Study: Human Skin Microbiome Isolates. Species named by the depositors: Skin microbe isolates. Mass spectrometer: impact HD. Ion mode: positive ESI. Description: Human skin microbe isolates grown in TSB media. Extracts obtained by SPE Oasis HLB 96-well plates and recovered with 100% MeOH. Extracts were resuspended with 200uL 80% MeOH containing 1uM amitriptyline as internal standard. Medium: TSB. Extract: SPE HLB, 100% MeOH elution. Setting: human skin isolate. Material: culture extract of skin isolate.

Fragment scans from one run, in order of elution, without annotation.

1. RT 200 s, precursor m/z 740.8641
# Dominant (> 70 %)
263.1252
# Minor (10–30 %)
217.1163 264.1284 226.1386 714.3843 166.0654 351.1935
# Trace (≤ 10 %)
245.1137 233.0793 70.0318

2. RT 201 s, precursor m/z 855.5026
# Dominant (> 70 %)
360.1835
# Major (30–70 %)
397.2383 496.3094
# Minor (10–30 %)
263.1254 361.1863 298.1647 855.5015
# Trace (≤ 10 %)
497.3123 197.1104 398.2410

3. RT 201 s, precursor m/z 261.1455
# Dominant (> 70 %)
120.0544
# Minor (10–30 %)
188.1241 103.0261 105.0415
# Trace (≤ 10 %)
113.0069 132.0562 121.0582 216.1204 114.0638 91.0234

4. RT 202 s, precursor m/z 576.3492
# Dominant (> 70 %)
404.7202
# Major (30–70 %)
405.2219 231.1546 390.7227 461.2653 86.0658 183.1295 574.3560
# Minor (10–30 %)
447.2661 391.2235

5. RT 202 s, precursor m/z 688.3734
# Dominant (> 70 %)
169.1125 437.1979
# Major (30–70 %)
338.1257 409.2023
# Minor (10–30 %)
197.1101 116.0440 438.2008 550.2845 568.3331 410.2050

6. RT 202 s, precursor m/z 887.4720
# Dominant (> 70 %)
887.4711
# Major (30–70 %)
480.2780 365.2106 383.2217 337.2141
# Minor (10–30 %)
627.3499 481.2813 229.1390 772.4058 183.1300

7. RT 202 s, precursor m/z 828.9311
# Dominant (> 70 %)
341.1728
# Minor (10–30 %)
244.1145 673.3392 434.1985 342.1755 226.1025 644.3408 526.2670
# Trace (≤ 10 %)
645.3444 674.3423

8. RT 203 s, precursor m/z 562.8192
# Dominant (> 70 %)
245.0991
# Major (30–70 %)
171.1286 199.1254
# Minor (10–30 %)
342.1720 455.2611 246.1024 472.2878 120.0543 427.2655 227.0868

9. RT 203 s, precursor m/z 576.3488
# Dominant (> 70 %)
404.7200
# Major (30–70 %)
405.2212 231.1544 390.7226 86.0655 183.1294
# Minor (10–30 %)
447.2661 461.2650 211.1267 391.2243

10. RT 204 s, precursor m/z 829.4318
# Dominant (> 70 %)
341.1728
# Minor (10–30 %)
244.1145 673.3386 434.1985 342.1750 226.1022 526.2670 644.3410 645.3434
# Trace (≤ 10 %)
674.3415

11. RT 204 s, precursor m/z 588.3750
# Dominant (> 70 %)
245.1137 217.1165
# Major (30–70 %)
183.1295 211.1268 358.2040 120.0545
# Minor (10–30 %)
86.0657 324.2185 588.3746 246.1167

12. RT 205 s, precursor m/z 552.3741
# Dominant (> 70 %)
229.1387
# Major (30–70 %)
211.1268 183.1294
# Minor (10–30 %)
70.0319 230.1418 324.2177
# Trace (≤ 10 %)
86.0659 212.1297 244.1138 552.3733

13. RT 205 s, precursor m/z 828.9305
# Dominant (> 70 %)
341.1727
# Minor (10–30 %)
244.1141 673.3386 434.1985 342.1754 226.1024 526.2670
# Trace (≤ 10 %)
674.3419 645.3425 644.3402

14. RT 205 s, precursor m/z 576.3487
# Dominant (> 70 %)
404.7203 229.1384 231.1540
# Major (30–70 %)
183.1291 405.2204 86.0662 390.7213 70.0320 263.1253 211.1264

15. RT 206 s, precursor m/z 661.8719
# Dominant (> 70 %)
245.0984
# Minor (10–30 %)
583.3236 397.2382 496.3093 246.1015 298.1646
# Trace (≤ 10 %)
455.2608 342.1719 584.3268 70.0317

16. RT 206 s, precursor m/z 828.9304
# Dominant (> 70 %)
341.1728
# Minor (10–30 %)
244.1144 673.3392 434.1983 342.1756 226.1026 526.2670 644.3405 645.3441
# Trace (≤ 10 %)
674.3421

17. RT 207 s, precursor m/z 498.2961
# Dominant (> 70 %)
171.1284 342.1723 199.1260 116.0439
# Major (30–70 %)
455.2617 120.0546 245.1140 227.0866 427.2646
# Minor (10–30 %)
217.1174

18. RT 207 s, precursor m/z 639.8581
# Dominant (> 70 %)
245.0986
# Major (30–70 %)
254.1356
# Minor (10–30 %)
155.0592 583.3238 325.2143 353.2101 452.2821 342.1717 424.2869 120.0548

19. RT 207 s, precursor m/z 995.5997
# Dominant (> 70 %)
698.3894
# Major (30–70 %)
699.3914
# Minor (10–30 %)
583.3230 995.5990 880.5342 455.2605 752.4720 342.1720 881.5362
# Trace (≤ 10 %)
584.3234

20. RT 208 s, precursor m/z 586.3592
# Dominant (> 70 %)
263.1255
# Major (30–70 %)
211.1270 183.1296
# Minor (10–30 %)
264.1288 70.0319
# Trace (≤ 10 %)
586.3589 324.2182 86.0658 212.1302 376.2155

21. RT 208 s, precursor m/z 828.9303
# Dominant (> 70 %)
341.1728
# Minor (10–30 %)
244.1145 673.3389 434.1985 342.1749 226.1028 526.2670 644.3409
# Trace (≤ 10 %)
645.3439 674.3419

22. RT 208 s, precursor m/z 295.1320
# Dominant (> 70 %)
120.0544
# Minor (10–30 %)
222.1107 130.0399 113.0073
# Trace (≤ 10 %)
103.0259 121.0580 131.0481 205.0818 91.0246 223.1145

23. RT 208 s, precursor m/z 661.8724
# Dominant (> 70 %)
245.0987 229.1385
# Major (30–70 %)
263.1256 360.1834
# Minor (10–30 %)
397.2386 583.3203 183.1308 70.0318 86.0656 189.0673

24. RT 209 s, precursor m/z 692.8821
# Dominant (> 70 %)
690.3831
# Major (30–70 %)
199.1257 166.0314 583.3234 361.1799 279.1244 360.1824 318.1337 263.1253 505.2286

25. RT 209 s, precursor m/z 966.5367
# Dominant (> 70 %)
360.1837
# Minor (10–30 %)
361.1867 508.2742 409.2026 263.1257
# Trace (≤ 10 %)
607.3450 509.2771 381.2065 480.2787 459.2560

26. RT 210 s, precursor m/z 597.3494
# Dominant (> 70 %)
496.3098 397.2382
# Major (30–70 %)
116.0438 227.0866 342.1726 298.1656 226.1024 455.2616 583.3219 86.0657

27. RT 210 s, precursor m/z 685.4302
# Dominant (> 70 %)
211.1268 183.1295 231.1543 185.1453
# Major (30–70 %)
441.3019 86.0657 245.1138 324.2180 510.7999 213.1424

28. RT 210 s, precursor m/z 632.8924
# Dominant (> 70 %)
461.2642 231.1544
# Major (30–70 %)
86.0657 461.7665 183.1297 211.1263 517.8068 503.8087 447.2659 518.3091

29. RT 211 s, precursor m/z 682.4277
# Dominant (> 70 %)
231.1543 510.7997 185.1453
# Major (30–70 %)
211.1267 229.1385 441.3025 567.3431 511.3013 183.1295 86.0658

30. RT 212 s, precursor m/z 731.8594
# Dominant (> 70 %)
263.1252
# Minor (10–30 %)
226.1389 264.1284 714.3839 217.1166 166.0647
# Trace (≤ 10 %)
340.1232 70.0319 715.3871 209.0744

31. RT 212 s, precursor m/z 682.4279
# Dominant (> 70 %)
231.1544 185.1454 510.7997
# Major (30–70 %)
229.1387 86.0657 511.3017 211.1266 183.1297 213.1425 567.3423

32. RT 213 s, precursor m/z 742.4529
# Dominant (> 70 %)
211.1266 183.1295 441.3021
# Major (30–70 %)
155.0592 324.2182 189.0678 231.1542 742.4511
# Minor (10–30 %)
169.1126 625.3708

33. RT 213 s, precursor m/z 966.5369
# Dominant (> 70 %)
360.1832
# Minor (10–30 %)
361.1864 508.2734 263.1250 409.2018
# Trace (≤ 10 %)
607.3447 509.2768 480.2772 381.2063 459.2566

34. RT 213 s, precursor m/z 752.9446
# Dominant (> 70 %)
360.1836
# Major (30–70 %)
263.1257
# Minor (10–30 %)
361.1866
# Trace (≤ 10 %)
751.4377 264.1292 211.1268 638.3517 362.1890 429.2653 459.2567

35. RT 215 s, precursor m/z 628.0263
# Dominant (> 70 %)
136.0513 292.1172
# Major (30–70 %)
229.1382 231.1538 181.0773 86.0659 421.1653 169.1125
# Minor (10–30 %)
183.1295 70.0321

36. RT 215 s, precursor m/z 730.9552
# Dominant (> 70 %)
169.1124 197.1100
# Major (30–70 %)
730.9546 615.8709 409.2023
# Minor (10–30 %)
559.3280 263.1246 231.1543 245.0995 616.3731

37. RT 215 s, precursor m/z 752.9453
# Dominant (> 70 %)
360.1835
# Major (30–70 %)
263.1255
# Minor (10–30 %)
361.1865
# Trace (≤ 10 %)
264.1288 751.4374 638.3522 362.1893 459.2555 211.1266 195.0943

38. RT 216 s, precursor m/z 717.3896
# Dominant (> 70 %)
245.0985
# Major (30–70 %)
409.2020 583.3232 508.2737
# Minor (10–30 %)
381.2064 169.1126 584.3250 455.2612 310.1292 509.2766

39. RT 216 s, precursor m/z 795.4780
# Dominant (> 70 %)
231.1543 795.4777 189.0676 211.1268
# Major (30–70 %)
86.0655 441.3015 280.1535 183.1295 393.2422 326.1617

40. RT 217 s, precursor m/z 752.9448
# Dominant (> 70 %)
360.1833
# Major (30–70 %)
263.1253
# Minor (10–30 %)
361.1866
# Trace (≤ 10 %)
264.1284 751.4373 638.3513 362.1890 211.1272 459.2554 195.0941

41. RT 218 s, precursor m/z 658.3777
# Dominant (> 70 %)
245.0986
# Major (30–70 %)
583.3228
# Minor (10–30 %)
455.2605 342.1717 584.3256 246.1028 70.0318 472.2874 427.2648 120.0542

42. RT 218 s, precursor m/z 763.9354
# Dominant (> 70 %)
360.1834
# Major (30–70 %)
263.1253
# Minor (10–30 %)
707.3926 361.1869 707.8940 189.0676 183.1294 211.1264 763.9337 708.3956

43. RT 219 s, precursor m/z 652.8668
# Dominant (> 70 %)
409.2016 508.2731
# Major (30–70 %)
583.3226 169.1126 381.2060 455.2606 342.1722 310.1293 116.0438
# Minor (10–30 %)
584.3248

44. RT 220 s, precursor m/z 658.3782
# Dominant (> 70 %)
245.0989
# Major (30–70 %)
583.3233
# Minor (10–30 %)
342.1725 455.2603 70.0319 584.3256 246.1016 217.1171 211.1263 120.0546

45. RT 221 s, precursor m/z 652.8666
# Dominant (> 70 %)
409.2021
# Major (30–70 %)
169.1124 508.2736 583.3221 342.1719 381.2066 455.2605 116.0435 310.1293 227.0862

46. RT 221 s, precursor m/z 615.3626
# Dominant (> 70 %)
342.1718 116.0438 583.3232 455.2603
# Major (30–70 %)
120.0546 245.1139 70.0320 427.2648 226.1023 227.0863

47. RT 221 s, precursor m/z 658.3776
# Dominant (> 70 %)
245.0985
# Major (30–70 %)
583.3217 189.0678
# Minor (10–30 %)
120.0541 342.1717 229.1387 86.0653 70.0318 455.2610 183.1295

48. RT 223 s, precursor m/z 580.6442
# Dominant (> 70 %)
169.1125 86.0658
# Major (30–70 %)
70.0319 424.2073 231.1538 118.0601 197.1105
# Minor (10–30 %)
213.0706 167.0596 478.2274

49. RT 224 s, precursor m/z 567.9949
# Dominant (> 70 %)
169.1125
# Major (30–70 %)
338.1249 437.1976 231.1544 409.2016 86.0656
# Minor (10–30 %)
197.1096 70.0321 510.8014 183.1294

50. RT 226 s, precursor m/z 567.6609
# Dominant (> 70 %)
169.1125
# Major (30–70 %)
338.1257 437.1978 231.1547 409.2018 86.0659
# Minor (10–30 %)
197.1102 70.0317 510.7997 183.1291

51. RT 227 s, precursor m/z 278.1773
# Dominant (> 70 %)
191.0662
# Major (30–70 %)
233.1166 218.0919 117.0434 205.0826 105.0418 91.0243 251.0673 155.0630 179.0646

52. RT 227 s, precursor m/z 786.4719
# Dominant (> 70 %)
231.1544
# Major (30–70 %)
441.3021 211.1269 183.1293 86.0657 478.2616 393.2424 324.2177 421.2386 566.3173

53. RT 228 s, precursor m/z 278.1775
# Dominant (> 70 %)
191.0662
# Major (30–70 %)
218.0921 233.1163 117.0431 205.0826 105.0416 91.0240 155.0630 203.0673 179.0646

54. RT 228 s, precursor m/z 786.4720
# Dominant (> 70 %)
231.1542
# Major (30–70 %)
183.1296 211.1264 441.3015 189.0679 86.0654 393.2431 478.2640 280.1534 566.3170

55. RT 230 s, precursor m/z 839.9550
# Dominant (> 70 %)
508.2736 409.2020
# Major (30–70 %)
583.3228 607.3437 381.2060 489.2345
# Minor (10–30 %)
509.2773 480.2778 227.0862 169.1125

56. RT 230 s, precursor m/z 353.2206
# Dominant (> 70 %)
353.2211
# Major (30–70 %)
351.2065
# Minor (10–30 %)
110.0433 351.1699
# Trace (≤ 10 %)
229.0531 213.0467 146.0355 158.0745 247.1017 210.0470

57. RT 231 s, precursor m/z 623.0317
# Dominant (> 70 %)
623.0315 540.0041
# Major (30–70 %)
477.9854 558.0142
# Minor (10–30 %)
189.0681 393.9633 475.9893 455.9832 413.9702 415.9674

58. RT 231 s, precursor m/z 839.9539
# Dominant (> 70 %)
508.2737 409.2024
# Major (30–70 %)
583.3224 381.2054 607.3438 227.0864 169.1118 509.2774
# Minor (10–30 %)
489.2359 480.2778

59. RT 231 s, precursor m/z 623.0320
# Dominant (> 70 %)
540.0040 623.0314
# Major (30–70 %)
477.9860 558.0153
# Minor (10–30 %)
189.0675 393.9632 475.9901 455.9839 415.9667 413.9708

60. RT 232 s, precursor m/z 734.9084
# Dominant (> 70 %)
189.0675
# Minor (10–30 %)
86.0656
# Trace (≤ 10 %)
231.1528 644.0099 211.1261 120.0546 190.0704 86.0292 680.3983 583.3217

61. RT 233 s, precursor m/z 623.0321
# Dominant (> 70 %)
540.0042 623.0313
# Major (30–70 %)
477.9853 558.0146
# Minor (10–30 %)
475.9899 393.9642 455.9827 413.9709 189.0677 331.9445

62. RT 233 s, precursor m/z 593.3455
# Dominant (> 70 %)
189.0674
# Minor (10–30 %)
284.1844 190.0694 86.0652 171.0550 120.0550
# Trace (≤ 10 %)
86.0292 318.1368 573.3387 488.2444

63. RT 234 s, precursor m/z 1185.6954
# Dominant (> 70 %)
1185.6930
# Major (30–70 %)
789.4167 997.6119 601.3344
# Minor (10–30 %)
790.4200 573.3380 998.6171 714.4183 884.5278 827.5061

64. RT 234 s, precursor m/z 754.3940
# Dominant (> 70 %)
754.3945
# Minor (10–30 %)
189.0677 360.1832
# Trace (≤ 10 %)
736.3830 512.2618 263.1254 86.0658 594.2713 752.4017 120.0544

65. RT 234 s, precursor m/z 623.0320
# Dominant (> 70 %)
540.0040 623.0316
# Major (30–70 %)
477.9855 558.0153
# Minor (10–30 %)
393.9633 475.9900 455.9826 413.9708 415.9666 331.9438

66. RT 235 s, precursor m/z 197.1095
# Dominant (> 70 %)
154.0513
# Major (30–70 %)
197.1087 124.0863 98.0309 169.1122 70.0316
# Minor (10–30 %)
153.0437 141.1152 100.0464 72.0480

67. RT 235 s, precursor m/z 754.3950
# Dominant (> 70 %)
754.3955
# Major (30–70 %)
189.0684
# Minor (10–30 %)
360.1848 70.0317 263.1257 171.0553 86.0654 211.1261 120.0550 183.1288

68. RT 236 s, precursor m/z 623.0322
# Dominant (> 70 %)
540.0037 623.0310
# Major (30–70 %)
477.9861 558.0148 189.0676
# Minor (10–30 %)
393.9639 475.9903 455.9831 413.9712 415.9670

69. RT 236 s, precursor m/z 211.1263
# Dominant (> 70 %)
154.0513
# Major (30–70 %)
211.1264 138.1032 98.0309 70.0311 114.0646
# Minor (10–30 %)
183.1293 155.1302 72.0108 86.0663

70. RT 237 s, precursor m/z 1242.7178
# Dominant (> 70 %)
1242.7163
# Major (30–70 %)
789.4172 601.3334 1054.6361
# Minor (10–30 %)
790.4178 573.3379 884.5285 1055.6401 602.3396 488.2455

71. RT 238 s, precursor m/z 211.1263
# Dominant (> 70 %)
154.0517 138.1032 211.1265 98.0306
# Major (30–70 %)
70.0322 183.1293 114.0633 86.0670
# Minor (10–30 %)
153.0420 155.1315

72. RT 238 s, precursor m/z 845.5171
# Dominant (> 70 %)
449.2345
# Major (30–70 %)
845.5161
# Minor (10–30 %)
284.1849 450.2375 318.1339 171.0558 279.1580 369.2778 227.1599
# Trace (≤ 10 %)
120.0543

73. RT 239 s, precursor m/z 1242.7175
# Dominant (> 70 %)
1242.7174
# Major (30–70 %)
789.4175 1054.6406 790.4219
# Minor (10–30 %)
601.3378 1055.6439 884.5294 573.3411 155.0496 189.0682

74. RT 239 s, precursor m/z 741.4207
# Dominant (> 70 %)
283.0953 380.1531
# Major (30–70 %)
255.0990
# Minor (10–30 %)
381.1556 493.2405 284.0984 227.1017
# Trace (≤ 10 %)
465.2447 256.1024 494.2434

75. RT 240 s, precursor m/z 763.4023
# Dominant (> 70 %)
763.4021
# Minor (10–30 %)
463.2849 664.3320 745.3915
# Trace (≤ 10 %)
189.0677 761.4370 646.3242 283.0966 665.3358 464.2895

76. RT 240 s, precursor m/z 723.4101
# Dominant (> 70 %)
283.0949
# Major (30–70 %)
380.1528 255.0985 189.0675 171.0555
# Minor (10–30 %)
381.1550 86.0660 120.0547 155.0589 86.0290

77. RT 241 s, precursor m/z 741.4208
# Dominant (> 70 %)
283.0950 380.1526
# Major (30–70 %)
255.0987
# Minor (10–30 %)
381.1555 284.0976 493.2404 227.1016
# Trace (≤ 10 %)
256.1017 465.2433 494.2411

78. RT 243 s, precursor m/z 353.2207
# Dominant (> 70 %)
353.2202
# Major (30–70 %)
193.0786
# Minor (10–30 %)
351.2056 175.0652 335.2124
# Trace (≤ 10 %)
72.0482 140.0088 120.0543 84.0521 194.0812

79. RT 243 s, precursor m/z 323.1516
# Dominant (> 70 %)
185.0513
# Minor (10–30 %)
213.0486 167.0388 98.9541 154.9879 195.0357
# Trace (≤ 10 %)
95.0555 186.0574 280.1324 109.0749

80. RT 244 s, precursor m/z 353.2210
# Dominant (> 70 %)
353.2201
# Minor (10–30 %)
351.2078 335.2089 193.0783
# Trace (≤ 10 %)
208.0942 310.2654 203.0883 259.1545 336.2119 72.0478

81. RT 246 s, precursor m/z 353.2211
# Dominant (> 70 %)
353.2204
# Minor (10–30 %)
351.2034 335.2094 208.0940
# Trace (≤ 10 %)
254.1029 259.1560 130.9757 270.1724 185.1118 203.0907

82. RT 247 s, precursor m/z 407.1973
# Dominant (> 70 %)
407.1969
# Minor (10–30 %)
351.1319
# Trace (≤ 10 %)
263.0691 120.0534 352.1339 110.0445 105.0427 129.0764 211.1272 70.0334

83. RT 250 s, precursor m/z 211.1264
# Dominant (> 70 %)
154.0505 98.0311 211.1251
# Major (30–70 %)
138.1033 70.0324 179.0028 114.0641 160.9917 142.9773 183.1290

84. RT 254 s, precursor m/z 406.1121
# Dominant (> 70 %)
334.1242
# Major (30–70 %)
406.1113
# Minor (10–30 %)
362.1189 335.1267 361.1132 345.1168
# Trace (≤ 10 %)
388.0997 363.1236 360.1057 233.0541

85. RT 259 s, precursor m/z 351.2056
# Dominant (> 70 %)
351.2042
# Minor (10–30 %)
349.1922
# Trace (≤ 10 %)
145.0777 181.0815 213.0474 148.9888 130.9762 169.0818 129.0476 110.0428

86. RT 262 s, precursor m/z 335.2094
# Dominant (> 70 %)
335.2093
# Major (30–70 %)
174.1078
# Minor (10–30 %)
220.1175
# Trace (≤ 10 %)
333.1911 333.1570 130.9769 136.0510 150.9813 91.0229 148.9904

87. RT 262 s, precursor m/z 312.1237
# Dominant (> 70 %)
185.0512
# Major (30–70 %)
167.0393 266.1151
# Minor (10–30 %)
213.0486 295.0474 248.1035 186.0542
# Trace (≤ 10 %)
298.0369 168.0413 195.0354

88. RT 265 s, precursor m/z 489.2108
# Dominant (> 70 %)
330.1139
# Major (30–70 %)
185.0511 331.1157
# Minor (10–30 %)
280.1303 213.0490 70.0318 129.0770
# Trace (≤ 10 %)
167.0378 281.1363 136.0500

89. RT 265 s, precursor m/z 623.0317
# Dominant (> 70 %)
540.0036 623.0317
# Major (30–70 %)
477.9854 558.0144
# Minor (10–30 %)
475.9894 393.9633 455.9820 413.9704 415.9659 331.9447

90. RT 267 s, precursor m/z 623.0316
# Dominant (> 70 %)
540.0035 623.0313
# Major (30–70 %)
477.9853 558.0149
# Minor (10–30 %)
393.9640 475.9889 455.9819 413.9699 415.9662 331.9440

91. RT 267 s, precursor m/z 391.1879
# Dominant (> 70 %)
391.1883 374.1835
# Major (30–70 %)
359.1588 211.0605
# Minor (10–30 %)
375.1874 335.1232 360.1612
# Trace (≤ 10 %)
318.1193 227.0565 336.1235

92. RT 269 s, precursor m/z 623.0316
# Dominant (> 70 %)
540.0037 623.0316
# Major (30–70 %)
477.9855 558.0157
# Minor (10–30 %)
475.9893 393.9633 455.9833 413.9716 415.9663 331.9437

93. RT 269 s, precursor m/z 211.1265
# Dominant (> 70 %)
154.0509 211.1261 98.0300 70.0317 138.1031
# Major (30–70 %)
183.1297 114.0641
# Minor (10–30 %)
155.1326 153.0419 155.0553

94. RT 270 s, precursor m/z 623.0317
# Dominant (> 70 %)
540.0039 623.0319
# Major (30–70 %)
477.9858 558.0145
# Minor (10–30 %)
393.9627 475.9886 455.9830 413.9702 415.9657 331.9443

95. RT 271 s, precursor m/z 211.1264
# Dominant (> 70 %)
154.0513 70.0318
# Major (30–70 %)
211.1252 138.1044 98.0313 183.1292 114.0642
# Minor (10–30 %)
155.1323 72.0114 153.0420

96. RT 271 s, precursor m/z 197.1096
# Dominant (> 70 %)
154.0511
# Major (30–70 %)
124.0867 98.0310 197.1107 169.1118
# Minor (10–30 %)
70.0318 153.0424 72.0487 141.1164 100.0460

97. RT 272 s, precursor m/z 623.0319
# Dominant (> 70 %)
540.0042 623.0316
# Major (30–70 %)
477.9854 558.0156
# Minor (10–30 %)
393.9639 475.9904 455.9829 413.9708 415.9661 331.9442

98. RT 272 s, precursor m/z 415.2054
# Dominant (> 70 %)
119.0589
# Minor (10–30 %)
135.0563 120.0613 107.0570
# Trace (≤ 10 %)
91.0239 136.0582 129.0771 86.0661 108.0609 201.1040

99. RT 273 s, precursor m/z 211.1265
# Dominant (> 70 %)
154.0511
# Major (30–70 %)
138.1033 98.0316 70.0315 211.1263 114.0646 183.1297
# Minor (10–30 %)
86.0661 155.1315 111.9996

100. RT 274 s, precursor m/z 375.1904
# Dominant (> 70 %)
375.1902 358.1873
# Major (30–70 %)
343.1634
# Minor (10–30 %)
359.1909 211.0609 344.1671 319.1255
# Trace (≤ 10 %)
302.1223 179.0319 360.1869
